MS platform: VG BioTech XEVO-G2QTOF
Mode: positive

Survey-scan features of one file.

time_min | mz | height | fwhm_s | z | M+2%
5.85 | 469.263 | 1.9e2 | 10 | - | -
5.85 | 528.220 | 1.8e2 | 8 | - | -
5.85 | 630.282 | 1.8e2 | 9 | - | -
5.85 | 568.216 | 1.8e2 | 8 | - | -
5.85 | 1023.391 | 1.7e2 | 7 | - | -
5.85 | 501.196 | 1.3e2 | 12 | - | -
5.85 | 377.252 | 1.3e2 | 7 | - | -
5.89 | 1121.380 | 4.6e2 | 7 | - | -
5.89 | 570.237 | 3.0e2 | 9 | - | -
5.89 | 1141.352 | 2.7e2 | 8 | - | -
5.89 | 745.135 | 2.4e2 | 8 | - | -
5.89 | 153.128 | 2.1e2 | 6 | - | -
5.89 | 1234.361 | 1.8e2 | 9 | - | -
5.89 | 750.128 | 1.5e2 | 9 | - | -
5.89 | 213.146 | 1.3e2 | 5 | - | -
5.92 | 747.140 | 4.7e2 | 11 | 1 | 71
5.92 | 459.169 | 3.6e2 | 7 | - | -
5.92 | 720.163 | 1.5e2 | 10 | - | -
5.92 | 311.234 | 1.5e2 | 8 | - | -
5.93 | 169.088 | 3.5e2 | 17 | - | -
5.93 | 690.213 | 3.1e2 | 4 | - | -
5.93 | 147.932 | 1.6e2 | 7 | - | -
5.93 | 721.101 | 1.6e2 | 10 | - | -
5.93 | 465.228 | 1.4e2 | 6 | - | -
5.95 | 568.226 | 2.2e2 | 5 | - | -
5.95 | 277.213 | 1.9e2 | 7 | - | -
5.95 | 652.185 | 1.8e2 | 7 | - | -
5.95 | 928.461 | 1.3e2 | 4 | - | -
5.96 | 891.441 | 3.1e2 | 5 | 1 | -
5.96 | 565.215 | 3.0e2 | 16 | - | -
5.96 | 625.372 | 2.8e2 | 4 | - | -
5.97 | 190.960 | 1.4e2 | 17 | - | -
5.98 | 156.990 | 1.4e2 | 11 | - | -
6.01 | 163.039 | 3.6e2 | 18 | - | -
6.01 | 110.020 | 2.7e2 | 12 | - | -
6.01 | 570.231 | 2.7e2 | 6 | - | -
6.01 | 128.949 | 1.6e2 | 15 | - | -
6.01 | 318.680 | 1.6e2 | 7 | - | -
6.03 | 551.221 | 2.4e2 | 5 | - | -
6.04 | 493.171 | 4.7e2 | 4 | 1 | -
6.04 | 1019.354 | 4.1e2 | 3 | - | -
6.04 | 302.566 | 2.8e2 | 4 | - | -
6.04 | 567.143 | 2.6e2 | 5 | - | -
6.04 | 645.400 | 2.5e2 | 6 | - | -
6.04 | 449.115 | 1.3e2 | 13 | - | -
6.04 | 526.169 | 1.2e2 | 6 | - | -
6.05 | 304.563 | 1.4e2 | 4 | - | -
6.07 | 550.217 | 3.3e2 | 5 | - | -
6.07 | 193.124 | 2.8e2 | 3 | - | -
6.07 | 606.234 | 1.3e2 | 10 | - | -
6.07 | 151.111 | 1.2e2 | 11 | - | -
6.08 | 211.134 | 4.1e2 | 4 | - | -
6.08 | 566.148 | 3.6e2 | 2 | - | -
6.08 | 546.215 | 1.8e2 | 4 | - | -
6.08 | 513.202 | 1.7e2 | 6 | - | -
6.09 | 527.215 | 2.5e2 | 3 | 1 | -
6.09 | 441.299 | 2.4e2 | 3 | - | -
6.09 | 141.958 | 1.3e2 | 6 | - | -
6.10 | 186.957 | 2.6e2 | 8 | - | -
6.10 | 528.188 | 1.5e2 | 4 | - | -
6.10 | 525.184 | 1.2e2 | 4 | - | -
6.10 | 442.299 | 1.2e2 | 5 | - | -
6.11 | 527.191 | 4.9e2 | 6 | - | -
6.11 | 503.215 | 2.6e2 | 3 | - | -
6.11 | 622.195 | 2.6e2 | 6 | - | -
6.11 | 513.211 | 2.5e2 | 4 | 1 | -
6.11 | 547.206 | 1.8e2 | 4 | - | -
6.11 | 143.038 | 2.0e2 | 11 | - | -
6.11 | 453.254 | 1.9e2 | 4 | - | -
6.11 | 539.213 | 3.8e2 | 4 | - | -
6.11 | 111.521 | 1.9e2 | 4 | - | -
6.12 | 169.979 | 2.2e2 | 4 | - | -
6.12 | 628.250 | 1.3e2 | 4 | - | -
6.15 | 634.298 | 4.3e2 | 3 | - | -
6.15 | 139.988 | 2.5e2 | 3 | - | -
6.15 | 498.233 | 2.2e2 | 4 | - | -
6.15 | 149.927 | 1.9e2 | 3 | - | -
6.15 | 579.171 | 1.8e2 | 2 | - | -
6.15 | 112.517 | 1.4e2 | 3 | - | -
6.15 | 111.984 | 1.2e2 | 5 | - | -
6.15 | 169.120 | 1.7e2 | 7 | - | -
6.15 | 102.012 | 1.5e2 | 8 | - | -
6.16 | 158.002 | 4.2e2 | 12 | - | -
6.16 | 163.036 | 2.7e2 | 6 | - | -
6.16 | 449.110 | 1.4e2 | 7 | - | -
6.16 | 149.931 | 1.4e2 | 6 | - | -
6.16 | 223.987 | 1.3e2 | 2 | - | -
6.16 | 453.262 | 2.9e2 | 1 | - | -
6.16 | 579.188 | 2.0e2 | 3 | - | -
6.17 | 609.168 | 3.9e2 | 3 | - | -
6.17 | 594.210 | 2.4e2 | 2 | 1 | -
6.17 | 459.314 | 2.2e2 | 1 | - | -
6.17 | 483.209 | 1.7e2 | 4 | - | -
6.17 | 560.291 | 3.6e2 | 2 | - | -
6.17 | 169.976 | 2.3e2 | 11 | - | -
6.17 | 553.166 | 1.8e2 | 1 | - | -
6.17 | 516.230 | 1.4e2 | 3 | - | -
6.17 | 171.989 | 1.8e2 | 5 | - | -
6.17 | 532.228 | 1.6e2 | 1 | - | -
6.18 | 553.188 | 3.6e2 | 3 | - | -
6.18 | 153.126 | 2.2e2 | 4 | - | -
6.18 | 561.287 | 1.4e2 | 4 | - | -
6.18 | 580.184 | 1.3e2 | 1 | - | -
6.18 | 90.505 | 2.4e2 | 2 | - | -
6.18 | 165.982 | 1.2e2 | 5 | - | -
6.19 | 634.303 | 4.7e2 | 9 | 1 | -
6.19 | 560.277 | 2.6e2 | 2 | - | -
6.19 | 396.327 | 2.5e2 | 2 | - | -
6.19 | 453.276 | 1.5e2 | 2 | - | -
6.19 | 160.097 | 1.5e2 | 2 | - | -
6.19 | 188.956 | 1.2e2 | 2 | - | -
6.19 | 616.298 | 3.7e2 | 2 | 1 | -
6.19 | 533.255 | 3.0e2 | 1 | - | -
6.19 | 635.319 | 1.6e2 | 3 | - | -
6.19 | 355.102 | 1.5e2 | 2 | - | -
6.20 | 401.359 | 3.4e2 | 2 | - | -
6.20 | 163.037 | 4.0e2 | 2 | - | -
6.20 | 295.225 | 1.9e2 | 2 | - | -
6.21 | 441.294 | 3.3e2 | 6 | - | -
6.21 | 579.202 | 2.7e2 | 4 | - | -
6.21 | 515.219 | 2.1e2 | 4 | - | -
6.21 | 479.207 | 1.2e2 | 2 | - | -
6.21 | 171.149 | 1.2e2 | 3 | - | -
6.21 | 553.177 | 2.0e2 | 2 | - | -
6.21 | 182.988 | 1.2e2 | 2 | - | -
6.22 | 453.266 | 3.0e2 | 6 | - | -
6.22 | 574.277 | 2.3e2 | 2 | - | -
6.22 | 513.213 | 2.1e2 | 4 | - | -
6.22 | 527.188 | 1.7e2 | 3 | - | -
6.22 | 227.167 | 1.3e2 | 2 | - | -
6.22 | 689.357 | 2.3e2 | 4 | - | -
6.22 | 1074.427 | 1.5e2 | 1 | - | -
6.23 | 639.176 | 4.9e2 | 4 | - | -
6.23 | 423.296 | 1.4e2 | 4 | - | -
6.23 | 672.350 | 1.4e2 | 3 | - | -
6.23 | 567.172 | 4.6e2 | 1 | - | -
6.23 | 158.005 | 3.8e2 | 3 | - | -
6.23 | 639.163 | 3.0e2 | 2 | - | -
6.23 | 151.111 | 1.4e2 | 3 | - | -
6.23 | 102.013 | 1.2e2 | 7 | - | -
6.24 | 572.255 | 1.4e2 | 2 | - | -
6.24 | 613.478 | 1.3e2 | 5 | - | -
6.24 | 527.200 | 1.2e2 | 2 | - | -
6.25 | 128.951 | 2.1e2 | 14 | - | -
6.25 | 171.994 | 1.3e2 | 7 | - | -
6.26 | 186.953 | 1.6e2 | 2 | - | -
6.26 | 640.178 | 1.6e2 | 3 | - | -
6.26 | 131.533 | 1.4e2 | 3 | - | -
6.26 | 712.201 | 1.4e2 | 2 | - | -
6.27 | 616.301 | 2.7e2 | 3 | - | -
6.27 | 139.988 | 1.8e2 | 2 | - | -
6.27 | 182.986 | 1.7e2 | 2 | - | -
6.27 | 691.264 | 2.3e2 | 3 | - | -
6.27 | 295.220 | 2.5e2 | 3 | - | -
6.27 | 130.966 | 2.3e2 | 10 | - | -
6.27 | 579.181 | 2.2e2 | 5 | - | -
6.27 | 712.182 | 1.4e2 | 3 | - | -
6.27 | 182.963 | 1.2e2 | 3 | - | -
6.28 | 153.128 | 2.4e2 | 3 | - | -
6.28 | 223.170 | 1.5e2 | 5 | - | -
6.28 | 400.366 | 2.7e2 | 4 | - | -
6.28 | 111.521 | 2.0e2 | 6 | - | -
6.28 | 634.323 | 1.9e2 | 3 | - | -
6.28 | 190.957 | 1.5e2 | 5 | - | -
6.31 | 423.282 | 4.6e2 | 4 | - | -
6.31 | 635.299 | 1.7e2 | 3 | - | -
6.31 | 139.985 | 1.7e2 | 6 | - | -
6.32 | 689.344 | 1.4e2 | 6 | - | -
6.32 | 454.263 | 1.2e2 | 6 | - | -
6.33 | 423.292 | 4.0e2 | 5 | - | -
6.33 | 570.242 | 2.2e2 | 4 | - | -
6.33 | 558.224 | 1.6e2 | 4 | - | -
6.33 | 453.254 | 1.6e2 | 5 | - | -
6.34 | 304.565 | 3.2e2 | 4 | - | -
6.34 | 169.976 | 2.7e2 | 8 | - | -
6.34 | 1094.353 | 1.6e2 | 4 | - | -
6.35 | 303.570 | 3.3e2 | 8 | - | -
6.35 | 1075.353 | 3.1e2 | 4 | - | -
6.35 | 597.244 | 2.8e2 | 3 | - | -
6.35 | 1072.385 | 2.6e2 | 3 | - | -
6.35 | 171.147 | 1.8e2 | 6 | - | -
6.35 | 1072.410 | 1.8e2 | 5 | - | -
6.35 | 110.017 | 1.7e2 | 2 | - | -
6.35 | 549.177 | 1.5e2 | 3 | - | -
6.35 | 186.956 | 1.4e2 | 6 | - | -
6.35 | 525.173 | 1.2e2 | 3 | - | -
6.37 | 302.573 | 1.7e2 | 5 | - | -
6.37 | 209.152 | 1.4e2 | 6 | - | -
6.37 | 156.990 | 1.4e2 | 7 | - | -
6.37 | 295.229 | 1.2e2 | 4 | - | -
6.37 | 566.152 | 4.7e2 | 4 | - | -
6.37 | 594.215 | 1.7e2 | 2 | - | -
6.37 | 149.931 | 1.3e2 | 3 | - | -
6.38 | 579.189 | 4.4e2 | 5 | 1 | -
6.38 | 110.023 | 1.4e2 | 1 | - | -
6.39 | 707.370 | 2.9e2 | 3 | - | -
6.39 | 139.988 | 2.1e2 | 5 | - | -
6.39 | 400.353 | 2.0e2 | 5 | - | -
6.39 | 190.960 | 1.3e2 | 9 | - | -
6.39 | 185.153 | 1.2e2 | 2 | - | -
